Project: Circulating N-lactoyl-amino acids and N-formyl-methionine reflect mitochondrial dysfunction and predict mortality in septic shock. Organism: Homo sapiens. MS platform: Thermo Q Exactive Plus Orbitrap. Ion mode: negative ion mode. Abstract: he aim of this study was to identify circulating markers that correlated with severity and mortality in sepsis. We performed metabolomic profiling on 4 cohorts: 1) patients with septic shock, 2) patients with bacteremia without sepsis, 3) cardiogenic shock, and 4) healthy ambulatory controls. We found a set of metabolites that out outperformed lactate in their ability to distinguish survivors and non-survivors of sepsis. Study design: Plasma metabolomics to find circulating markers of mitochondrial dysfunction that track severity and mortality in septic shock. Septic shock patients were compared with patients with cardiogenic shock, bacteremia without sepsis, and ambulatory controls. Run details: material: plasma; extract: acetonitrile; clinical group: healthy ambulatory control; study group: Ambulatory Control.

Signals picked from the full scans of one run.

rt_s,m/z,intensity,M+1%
274,319.077,6.9e4,-
274,223.020,6.1e4,-
274,239.093,5.9e4,-
274,223.009,5.4e4,-
274,310.065,5.3e4,-
274,280.979,4.2e4,-
274,175.039,4.1e4,-
274,270.039,2.8e4,-
275,162.839,6.4e5,-
275,102.020,3.3e5,-
275,222.098,2.4e5,-
275,208.966,1.5e5,-
275,235.985,1.1e5,-
275,193.062,9.9e4,-
275,179.997,9.0e4,-
275,210.963,6.3e4,-
275,198.090,3.8e4,-
275,141.011,3.7e4,-
275,233.010,2.9e4,-
276,255.088,4.9e5,14
276,82.030,1.7e5,-
276,171.041,1.4e5,-
276,74.962,1.3e5,-
276,372.097,1.2e5,-
276,371.149,5.2e4,-
276,302.661,4.6e4,-
276,185.022,3.4e4,-
276,328.984,3.1e4,-
278,85.005,7.6e5,-
278,103.004,7.2e5,-
278,201.802,2.5e5,-
278,132.868,2.5e5,-
278,132.997,2.3e5,-
278,158.847,2.2e5,-
278,369.134,1.5e5,-
278,331.071,1.5e5,-
278,134.865,1.3e5,-
278,365.135,7.9e4,-
278,113.036,7.4e4,-
278,197.082,6.8e4,-
278,147.066,6.6e4,-
278,307.084,6.4e4,-
278,143.916,6.3e4,-
278,211.002,5.6e4,-
278,222.937,5.5e4,-
278,339.110,5.0e4,-
278,324.094,4.9e4,-
278,132.946,3.7e4,-
278,127.051,3.4e4,-
278,299.098,3.2e4,-
278,153.092,3.0e4,-
278,193.035,2.9e4,-
279,328.107,6.6e5,-
279,99.007,3.8e5,-
279,326.125,2.6e5,16
279,181.010,1.9e5,-
279,283.030,1.8e5,-
279,152.049,1.7e5,-
279,102.056,1.7e5,-
279,332.145,1.4e5,-
279,94.981,1.4e5,-
279,141.067,1.3e5,-
279,217.119,1.0e5,-
279,173.057,1.0e5,-
279,100.986,9.5e4,-
279,187.109,7.9e4,-
279,178.072,6.6e4,-
279,246.981,6.4e4,-
279,223.050,5.8e4,-
279,282.034,5.4e4,-
279,132.030,5.2e4,-
279,152.007,5.2e4,-
279,154.045,5.1e4,-
279,173.082,4.8e4,-
279,118.952,4.6e4,-
279,233.930,4.2e4,-
279,157.025,4.0e4,-
279,142.996,3.6e4,-
279,141.023,3.4e4,-
279,297.028,3.3e4,-
279,305.024,3.0e4,-
279,263.013,2.8e4,-
280,154.062,3.9e5,-
280,202.109,2.9e5,-
280,124.002,2.0e5,-
280,198.114,1.7e5,-
280,145.062,7.8e4,-
280,204.971,4.2e4,-
280,182.989,4.0e4,-
280,325.077,3.7e4,-
280,159.078,3.7e4,-
281,286.017,1.1e5,-
281,266.014,9.2e4,-
281,346.038,7.1e4,-
281,321.994,6.3e4,-
281,213.113,6.1e4,-
281,368.020,3.7e4,-
281,118.005,3.2e4,-
282,204.014,5.1e5,-
282,142.087,3.4e5,-
282,209.057,2.8e5,12
282,504.132,1.4e5,-
282,469.056,8.2e4,-
282,261.972,4.9e4,-
282,244.006,4.9e4,-
284,226.058,1.2e5,-
284,330.040,4.7e4,-
284,409.035,4.6e4,-
285,122.000,2.8e5,-
285,322.065,2.1e5,-
285,245.043,1.6e5,-
285,283.078,1.6e5,-
285,403.122,1.2e5,-
285,180.059,1.1e5,-
285,194.906,7.5e4,-
285,106.044,6.5e4,-
285,107.050,6.5e4,-
285,297.146,4.8e4,-
285,123.056,4.3e4,-
285,156.001,3.7e4,-
285,205.119,3.6e4,-
285,209.067,3.0e4,-
286,222.135,7.1e5,11
286,385.088,6.4e5,15
286,365.071,4.7e5,7
286,673.192,2.9e5,26
286,403.027,2.6e5,-
286,214.102,2.6e5,-
286,140.023,1.8e5,-
286,383.123,1.5e5,-
286,267.010,1.5e5,-
286,343.187,1.5e5,-
286,608.048,1.4e5,37
286,166.003,1.4e5,-
286,466.206,1.4e5,-
286,171.041,1.2e5,-
286,397.116,9.6e4,-
286,305.039,9.1e4,-
286,181.064,8.7e4,-
286,338.060,8.2e4,-
286,119.050,6.6e4,-
286,247.041,6.4e4,-
286,541.265,6.4e4,-
286,401.062,5.8e4,-
286,171.103,5.8e4,-
286,344.073,4.7e4,-
286,361.007,4.2e4,-
286,213.096,4.1e4,-
286,255.965,3.6e4,-
286,606.083,3.5e4,-
286,294.993,3.5e4,-
286,88.988,3.3e4,-
286,813.070,3.3e4,-
286,472.031,3.2e4,-
286,284.052,2.9e4,-
287,197.808,6.1e5,-
287,262.070,4.4e5,18
287,111.031,3.1e5,-
287,112.015,2.7e5,-
287,339.056,2.4e5,19
287,238.025,2.4e5,-
287,445.012,2.2e5,-
287,163.040,1.6e5,-
287,590.109,1.5e5,-
287,797.096,1.4e5,-
287,217.083,1.3e5,-
287,277.074,1.1e5,-
287,258.075,1.0e5,-
287,280.084,9.6e4,-
287,319.143,8.7e4,-
287,93.035,7.8e4,-
287,443.047,7.5e4,-
287,134.027,7.2e4,-
287,208.062,6.2e4,-
287,526.129,6.1e4,-
287,460.985,5.5e4,-
287,245.078,5.4e4,-
287,588.144,5.1e4,-
287,278.044,4.8e4,-
287,205.052,3.9e4,-
287,166.013,3.9e4,-
287,299.946,3.4e4,-
287,154.037,3.0e4,-
288,360.130,4.2e5,15
288,264.035,2.7e5,-
288,146.025,1.4e5,-
288,202.049,1.0e5,-
288,447.008,8.9e4,-
288,148.041,8.7e4,-
288,332.079,5.9e4,-
288,467.091,5.4e4,-
288,405.105,4.9e4,-
288,118.918,3.8e4,-
288,324.072,3.4e4,-
288,281.957,3.2e4,-
288,191.108,2.9e4,-
290,339.092,1.9e5,-
290,192.029,1.5e5,-
290,171.066,8.8e4,-
290,135.045,8.1e4,-
290,136.040,7.7e4,-
290,410.147,6.1e4,-
291,101.025,6.6e5,-
291,134.028,5.4e5,-
291,476.025,4.2e5,-
291,145.014,1.9e5,-
291,156.053,1.9e5,-
291,379.069,1.4e5,-
291,183.963,1.3e5,-
291,350.078,8.1e4,-
291,136.007,6.7e4,-
291,159.066,6.2e4,-
291,200.986,5.6e4,-
291,204.088,4.2e4,-
291,365.089,4.2e4,-
292,307.047,6.0e5,-
292,198.075,4.7e5,13
292,418.001,4.0e5,-
292,296.135,3.2e5,-
292,543.015,3.2e5,-
292,351.074,2.6e5,17
292,129.032,1.2e5,-
292,334.095,1.1e5,-
292,326.109,1.1e5,-
292,197.082,9.5e4,-
292,316.045,7.7e4,-
292,343.995,7.3e4,-
292,558.989,6.3e4,-
292,200.969,5.0e4,-
293,281.067,6.3e5,7
293,227.961,2.7e5,-
293,771.063,2.1e5,-
293,646.048,1.8e5,-
293,345.097,1.4e5,-
293,275.032,1.3e5,-
293,396.019,1.3e5,-
293,174.077,1.2e5,-
293,189.040,1.1e5,-
293,668.030,1.0e5,-
293,793.045,1.0e5,-
293,84.046,7.6e4,-
293,263.068,7.0e4,-
293,132.900,6.9e4,-
293,223.933,5.9e4,-
293,138.020,4.8e4,-
293,545.012,4.8e4,-
293,310.009,4.3e4,-
293,237.072,4.0e4,-
293,378.073,3.6e4,-
294,499.052,7.7e5,13
294,103.040,6.4e5,-
294,125.007,5.2e5,-
294,521.033,5.0e5,12
294,624.066,3.1e5,-
294,125.004,2.7e5,-
294,119.976,2.2e5,-
294,749.080,2.2e5,-
294,116.057,1.6e5,-
294,116.079,1.3e5,-
294,874.095,1.1e5,-
294,257.078,9.6e4,-
294,896.077,9.2e4,-
294,81.953,9.1e4,-
294,751.077,8.5e4,-
294,374.037,8.1e4,-
294,918.059,6.9e4,-
294,537.007,6.5e4,-
294,626.062,6.1e4,-
294,773.059,6.0e4,-
294,80.965,5.8e4,-
294,137.892,5.2e4,-
294,648.045,4.7e4,-
294,248.150,3.3e4,-
295,417.155,3.0e5,16
295,423.175,1.9e5,-
295,337.095,1.4e5,-
295,175.018,1.4e5,-
295,482.124,8.0e4,-
295,229.083,5.0e4,-
295,310.997,3.7e4,-
295,126.056,3.1e4,-
297,255.088,6.0e5,13
297,292.140,4.9e5,-
297,298.160,3.1e5,-
297,286.978,2.8e5,-
297,357.111,2.0e5,-
297,164.000,1.8e5,-
297,278.981,7.4e4,-
297,132.020,5.0e4,-
297,433.975,4.8e4,-
297,690.012,4.7e4,-
298,292.072,6.2e5,-
298,102.056,4.1e5,-
298,130.051,3.4e5,-
298,208.985,1.6e5,-
298,338.109,1.1e5,-
298,353.007,7.1e4,-
298,334.082,6.6e4,-
299,299.089,7.4e5,-
299,128.072,5.4e5,-
299,181.966,4.4e5,-
299,183.963,1.5e5,-
299,158.119,1.0e5,-
299,252.016,7.5e4,-
300,261.029,3.9e5,-
300,193.018,3.1e5,-
300,116.972,2.9e5,-
300,245.043,2.4e5,-
300,349.125,1.5e5,-
300,288.014,1.3e5,-
300,213.113,9.4e4,-
300,158.989,5.5e4,-
301,90.019,7.7e5,-
301,142.051,3.3e5,-
301,123.961,3.1e5,-
301,264.035,1.5e5,-
302,291.103,6.8e5,-
302,124.012,6.0e5,-
302,191.020,5.2e5,-
302,111.020,4.9e5,-
302,202.072,4.8e5,-
302,187.072,4.5e5,-
302,324.130,4.1e5,-
302,124.052,3.8e5,-
302,308.135,3.5e5,-
302,305.023,3.3e5,-
302,326.145,3.0e5,-
302,306.087,2.7e5,-
302,124.024,2.7e5,-
302,210.089,2.5e5,-
302,278.062,2.5e5,-
302,123.963,2.2e5,-
302,309.102,1.7e5,-
302,375.141,1.7e5,-
302,115.053,1.5e5,-
302,78.986,1.4e5,-
302,173.093,1.3e5,-
302,223.061,1.2e5,-
302,309.088,9.4e4,-
302,106.981,9.3e4,-
304,175.072,7.3e5,-
304,370.181,5.3e5,-
304,124.003,5.3e5,-
304,124.004,4.6e5,-
304,296.135,4.0e5,-
304,132.067,3.8e5,-
304,299.136,3.6e5,-
304,203.104,3.4e5,-
304,185.066,3.1e5,-
304,220.943,2.7e5,-
304,190.072,2.5e5,-
304,124.001,2.4e5,-
304,124.054,2.1e5,-
304,147.040,1.9e5,-
304,332.166,1.9e5,-
304,178.035,1.6e5,-
304,293.176,1.4e5,-
304,135.000,1.4e5,-
304,161.009,1.4e5,-
304,156.066,9.8e4,-
304,324.094,9.7e4,-
305,364.162,7.8e5,29
305,179.048,6.6e5,-
305,269.088,6.4e5,-
305,312.094,4.4e5,-
305,272.098,4.1e5,-
305,404.707,3.4e5,-
305,259.013,3.1e5,-
305,241.093,2.9e5,-
305,369.121,2.4e5,-
305,307.084,1.6e5,-
305,112.040,1.5e5,-
305,125.053,1.5e5,-
305,101.021,1.4e5,-
305,185.057,1.4e5,-
305,302.155,1.1e5,-
305,163.035,1.1e5,-
305,124.040,9.6e4,-
305,143.021,8.4e4,-
306,103.040,7.6e5,-
306,253.057,7.5e5,-
306,401.697,5.7e5,32
306,179.063,5.2e5,-
306,305.119,4.9e5,-
306,311.666,3.7e5,42
306,318.114,2.6e5,-
306,278.118,2.5e5,-
306,227.079,2.4e5,-
306,133.051,2.2e5,-
306,325.125,2.1e5,-
306,247.101,2.0e5,-
306,264.073,1.7e5,-
306,101.028,1.7e5,-
306,160.025,1.6e5,-
306,89.021,1.3e5,-
306,108.030,1.2e5,-
306,186.077,1.0e5,-
306,179.030,9.1e4,-
306,130.041,8.6e4,-
307,145.062,3.2e5,-
